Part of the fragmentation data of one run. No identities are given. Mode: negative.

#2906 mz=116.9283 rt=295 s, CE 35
high: 99.9252, 116.9279 | low: 73.0289, 100.9252

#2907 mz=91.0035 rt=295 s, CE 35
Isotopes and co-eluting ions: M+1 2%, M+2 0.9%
high: 50.5868, 53.2627, 63.6835, 87.8360, 89.0533

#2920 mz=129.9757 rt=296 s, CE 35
high: 61.9878 | mid: 50.8966, 88.0398

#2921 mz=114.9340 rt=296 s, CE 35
high: 97.9307, 114.9333 | mid: 84.3476, 109.9346 | low: 74.4580, 111.3909

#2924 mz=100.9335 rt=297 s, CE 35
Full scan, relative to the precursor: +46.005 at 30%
high: 52.8763, 56.2712, 58.5382, 62.1982, 73.3415, 83.8121, 97.8582

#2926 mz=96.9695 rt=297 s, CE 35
high: 78.9585, 79.9568

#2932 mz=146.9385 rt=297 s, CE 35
high: 61.9879 | mid: 102.9312 | low: 102.9371, 143.9702

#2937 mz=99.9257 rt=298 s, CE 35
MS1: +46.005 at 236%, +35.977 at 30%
high: 99.9250 | mid: 51.1496, 52.7477, 56.6417, 57.5589, 68.2886, 87.6072

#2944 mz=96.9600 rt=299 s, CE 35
high: 78.9585, 79.9568, 96.9595 | low: 91.0931

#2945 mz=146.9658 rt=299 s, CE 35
high: 61.9879 | mid: 102.9312 | low: 70.8854, 71.0428, 100.9250, 102.9370, 134.9123, 146.9653

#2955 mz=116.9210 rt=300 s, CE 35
high: 99.9252 | low: 73.0289, 100.9253

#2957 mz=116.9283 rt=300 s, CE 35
high: 99.9252, 116.9279 | low: 100.9254

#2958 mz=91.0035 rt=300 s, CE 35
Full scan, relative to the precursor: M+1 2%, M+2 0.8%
high: 55.0030, 56.5571, 59.8838, 63.6201, 71.5050, 72.1709, 72.2666, 74.7558, 82.9754

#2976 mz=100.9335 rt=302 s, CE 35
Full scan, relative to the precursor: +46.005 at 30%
high: 52.2962, 55.4317, 60.6318, 61.4172, 63.8535, 74.3623, 92.2707

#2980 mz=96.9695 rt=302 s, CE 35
high: 78.9585, 79.9568

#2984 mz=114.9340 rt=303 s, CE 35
high: 97.9308, 114.9335 | mid: 81.0092, 110.9776

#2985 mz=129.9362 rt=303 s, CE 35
high: 61.9879, 88.0398 | mid: 55.9108, 60.0096, 87.9192, 97.8742, 97.9306, 124.8599

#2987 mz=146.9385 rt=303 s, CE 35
high: 61.9879 | mid: 102.9312 | low: 50.0194, 100.9252, 103.9191

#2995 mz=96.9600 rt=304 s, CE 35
high: 78.9585, 79.9568, 96.9595 | low: 81.8983

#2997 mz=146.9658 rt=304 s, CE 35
high: 61.9879 | mid: 102.9312 | low: 100.9252, 100.9329, 102.9372, 116.0004, 130.9939

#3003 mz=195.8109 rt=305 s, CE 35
high: 160.8410, 183.1852, 195.8095 | mid: 55.9861, 65.0408, 68.0595, 77.0565, 79.0175, 102.9127

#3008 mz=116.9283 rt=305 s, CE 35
high: 99.9252, 116.9278 | low: 100.9253

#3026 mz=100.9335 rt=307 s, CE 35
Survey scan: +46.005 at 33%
high: 76.0624, 83.9119, 85.9105, 91.0224

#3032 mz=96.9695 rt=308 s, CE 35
high: 78.9585, 79.9568

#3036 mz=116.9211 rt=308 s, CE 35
high: 99.9252 | low: 73.0289, 100.9255

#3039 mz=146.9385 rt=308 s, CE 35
high: 61.9879 | mid: 102.9312 | low: 86.0835, 100.9254, 102.9373, 134.9937

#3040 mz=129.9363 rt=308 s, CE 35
high: 61.9879 | mid: 52.6176, 56.7413, 58.3636, 60.3628, 62.4740, 88.0396, 104.4885, 105.8186

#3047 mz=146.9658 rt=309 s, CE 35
high: 61.9879 | mid: 102.9314 | low: 58.6686, 63.1513, 79.2559, 88.7441, 100.9330, 107.1648, 107.4707

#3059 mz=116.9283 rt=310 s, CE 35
high: 99.9252, 116.9279 | low: 100.9253

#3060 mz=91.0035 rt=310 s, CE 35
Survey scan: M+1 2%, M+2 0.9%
high: 54.0272, 75.0178, 81.0600

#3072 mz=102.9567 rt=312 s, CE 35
high: 52.6288, 56.5791, 59.0367, 74.4360, 84.6189, 101.4169

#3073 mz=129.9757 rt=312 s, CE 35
high: 61.9878 | mid: 88.0399 | low: 63.9517, 110.9153

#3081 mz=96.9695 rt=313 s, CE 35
high: 78.9585, 79.9568

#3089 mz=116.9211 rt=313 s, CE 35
high: 99.9252 | low: 73.0290, 100.9255

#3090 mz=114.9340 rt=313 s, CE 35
high: 97.9307, 114.9334 | low: 55.0484, 62.9140

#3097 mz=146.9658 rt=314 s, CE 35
high: 61.9879 | mid: 102.9314 | low: 79.0655, 80.9563, 89.0238, 99.9249, 100.9251, 100.9328, 102.9373, 112.1522, 132.1451

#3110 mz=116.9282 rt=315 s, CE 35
high: 99.9252, 116.9278 | low: 100.9254

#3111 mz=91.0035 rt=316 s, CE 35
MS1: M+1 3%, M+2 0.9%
high: 50.4384, 56.5695, 65.6733, 79.5835, 82.7706, 87.0926

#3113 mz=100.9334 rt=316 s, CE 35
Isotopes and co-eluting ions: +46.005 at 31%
high: 53.6187, 54.4551, 55.4095, 68.2598, 69.9498, 76.2275, 91.5529

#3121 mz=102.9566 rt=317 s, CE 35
high: 53.5232, 54.6243, 60.4513, 61.4968, 62.4136, 68.7577, 68.7598, 71.1639, 90.1129, 98.3806

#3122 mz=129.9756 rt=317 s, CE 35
high: 61.9879 | mid: 88.0397 | low: 71.9240, 80.0378

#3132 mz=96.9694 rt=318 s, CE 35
high: 78.9585, 79.9568

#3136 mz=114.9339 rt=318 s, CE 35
high: 97.9308, 114.9334 | low: 67.9078, 87.0152

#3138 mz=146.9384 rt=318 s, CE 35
high: 61.9879 | mid: 102.9313 | low: 100.9251, 100.9327, 102.9370, 102.9481, 105.1382, 119.0744

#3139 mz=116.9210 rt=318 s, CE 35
high: 99.9252 | low: 73.0288, 100.9252

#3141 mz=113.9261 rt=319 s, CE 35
high: 50.7344, 60.4104, 61.3902, 64.1710, 66.6201, 80.2863, 97.9306, 113.9253

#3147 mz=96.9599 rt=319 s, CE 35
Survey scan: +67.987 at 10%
high: 78.9585, 79.9568, 96.9595 | low: 80.0833

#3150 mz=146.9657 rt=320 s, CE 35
high: 61.9879 | mid: 102.9313 | low: 61.9469, 84.9305, 100.9254, 146.9649

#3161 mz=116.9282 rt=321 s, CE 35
high: 99.9252, 116.9278 | low: 100.9253

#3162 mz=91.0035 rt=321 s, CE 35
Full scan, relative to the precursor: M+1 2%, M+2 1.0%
high: 54.6233, 59.7107, 86.6222

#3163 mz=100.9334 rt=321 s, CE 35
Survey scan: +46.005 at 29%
high: 52.8017, 64.2101, 80.3807, 85.4707, 89.5105, 94.4942, 96.3104, 96.6074, 97.6113

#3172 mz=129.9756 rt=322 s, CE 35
high: 61.9879 | mid: 88.0400 | low: 54.4730, 61.4172, 75.4786, 115.8450, 118.4657

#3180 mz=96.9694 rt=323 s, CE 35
high: 78.9585, 79.9568

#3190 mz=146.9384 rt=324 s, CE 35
high: 61.9879 | mid: 102.9314 | low: 77.9786, 100.9255, 100.9327, 102.9371, 108.9074, 118.9300

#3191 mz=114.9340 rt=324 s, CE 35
high: 97.9307, 114.9334 | low: 95.1202, 100.0864

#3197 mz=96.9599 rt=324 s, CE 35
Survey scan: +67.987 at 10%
high: 78.9585, 79.9568, 96.9595

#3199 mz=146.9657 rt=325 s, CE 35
high: 61.9879 | mid: 102.9313 | low: 50.9006, 66.9649, 91.8683, 100.9252, 100.9327, 102.9373, 146.9651

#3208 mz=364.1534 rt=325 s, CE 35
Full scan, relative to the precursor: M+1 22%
high: 58.9670, 73.9396, 99.0079, 103.9810, 109.0072, 117.0187, 137.8981, 183.1735, 244.2617, 264.1362, 304.1022, 364.1513

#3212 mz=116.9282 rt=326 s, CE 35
high: 99.9252, 116.9279 | low: 100.9254

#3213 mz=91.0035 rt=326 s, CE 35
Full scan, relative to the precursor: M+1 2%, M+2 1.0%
high: 52.5484, 61.3407, 64.6214, 65.1454, 79.0707

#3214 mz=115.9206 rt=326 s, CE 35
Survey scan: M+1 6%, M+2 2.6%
high: 99.9252, 115.9201 | low: 83.9303

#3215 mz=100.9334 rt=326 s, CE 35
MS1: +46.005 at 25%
high: 61.2222, 61.3606, 69.5431, 71.0310, 88.9207

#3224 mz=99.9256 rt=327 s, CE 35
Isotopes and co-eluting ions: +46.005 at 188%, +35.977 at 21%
high: 99.9252 | mid: 53.0604, 66.4350, 70.3210, 73.3921, 87.1413

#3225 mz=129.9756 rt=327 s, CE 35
high: 61.9878 | mid: 88.0398 | low: 52.0133, 97.9309

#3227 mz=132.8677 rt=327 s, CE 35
high: 100.9330, 115.9201 | mid: 99.9250, 132.8672 | low: 51.9489, 96.9690, 102.9314

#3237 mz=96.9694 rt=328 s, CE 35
high: 78.9585, 79.9568 | low: 59.0659

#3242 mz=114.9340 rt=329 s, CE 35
high: 97.9308, 114.9334 | mid: 67.7106, 80.6128 | low: 59.8602, 62.8727, 64.1072, 72.1235, 73.7338, 75.5583, 78.5482

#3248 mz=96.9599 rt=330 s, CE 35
high: 78.9585, 79.9568, 96.9595

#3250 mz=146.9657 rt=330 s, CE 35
high: 61.9879 | mid: 102.9314 | low: 91.8967, 100.9327, 102.9370, 138.9170

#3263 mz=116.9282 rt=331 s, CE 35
high: 99.9252, 116.9279 | low: 100.9254

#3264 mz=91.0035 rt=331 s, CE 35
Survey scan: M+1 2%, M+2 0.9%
high: 51.0336, 58.9542, 60.0533, 86.9175

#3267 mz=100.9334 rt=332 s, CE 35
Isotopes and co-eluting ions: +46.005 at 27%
high: 63.1247, 64.8319, 75.8415, 82.1586, 84.0756, 89.4824

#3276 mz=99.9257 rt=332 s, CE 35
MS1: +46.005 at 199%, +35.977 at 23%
high: 99.9253 | mid: 53.7413, 57.3303, 64.9574, 68.5150, 72.7763, 74.4972, 76.8040, 89.3054, 89.4471

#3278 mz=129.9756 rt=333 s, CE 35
high: 61.9879 | mid: 88.0397 | low: 81.0948

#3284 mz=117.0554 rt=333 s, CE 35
high: 99.9252 | low: 100.9254, 117.0550

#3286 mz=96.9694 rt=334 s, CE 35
high: 78.9585, 79.9568

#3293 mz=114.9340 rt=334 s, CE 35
high: 97.9308, 114.9334 | low: 56.3560, 61.4466, 94.1285, 95.6528, 109.6889

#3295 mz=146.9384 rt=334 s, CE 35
high: 61.9879 | mid: 102.9314 | low: 65.9472, 75.0375, 85.9475, 100.9250, 100.9329, 101.9332, 102.9371, 102.9480

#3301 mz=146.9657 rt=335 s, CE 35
high: 61.9879 | mid: 102.9314 | low: 84.9303, 89.0237, 95.9454, 100.9252, 102.9371

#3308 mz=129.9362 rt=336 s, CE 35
high: 61.9879 | low: 59.0564, 87.9012, 88.0398

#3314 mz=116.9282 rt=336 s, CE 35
high: 99.9252, 116.9278 | low: 100.9254

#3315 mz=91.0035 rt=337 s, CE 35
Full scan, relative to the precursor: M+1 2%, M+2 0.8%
high: 54.1210, 55.0913, 58.3119, 59.0739, 63.6039, 66.3916, 67.5957, 71.4117, 85.2955, 86.5576, 87.6031, 89.3430

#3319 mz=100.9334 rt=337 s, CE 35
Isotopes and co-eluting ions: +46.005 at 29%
high: 52.7124, 54.0719, 59.4821, 62.3876, 74.3526, 80.8460

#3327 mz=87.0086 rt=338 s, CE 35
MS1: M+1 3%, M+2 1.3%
high: 87.0082 | mid: 52.9463

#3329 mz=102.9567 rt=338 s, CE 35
high: 54.7819, 64.1144, 74.3242, 78.2844

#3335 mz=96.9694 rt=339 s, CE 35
high: 78.9585, 79.9568

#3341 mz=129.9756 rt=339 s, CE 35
high: 61.9879 | mid: 88.0401 | low: 51.0317, 67.0521, 82.1063

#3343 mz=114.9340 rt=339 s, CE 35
high: 97.9308, 114.9334 | low: 54.9612, 87.0539

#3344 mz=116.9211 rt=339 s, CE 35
high: 99.9252 | low: 100.9253

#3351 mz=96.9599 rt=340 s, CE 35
high: 78.9585, 79.9568, 96.9595

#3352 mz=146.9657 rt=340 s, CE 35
high: 61.9879 | mid: 102.9314 | low: 55.9079, 92.9955, 100.9253, 100.9330, 102.9372, 120.9801, 146.9649

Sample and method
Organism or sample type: Homo sapiens
Instrument: Thermo Fusion Tribrid Orbitrap
Sample: clinical group: ulcerative colitis; treatment: after FMT-AID; material: colon biopsy; factor: Post-FMT; chromatography: Reversed phase; ACQUITY UPLC CSH C18 (100 x 1 mm, 1.7 um)
Project: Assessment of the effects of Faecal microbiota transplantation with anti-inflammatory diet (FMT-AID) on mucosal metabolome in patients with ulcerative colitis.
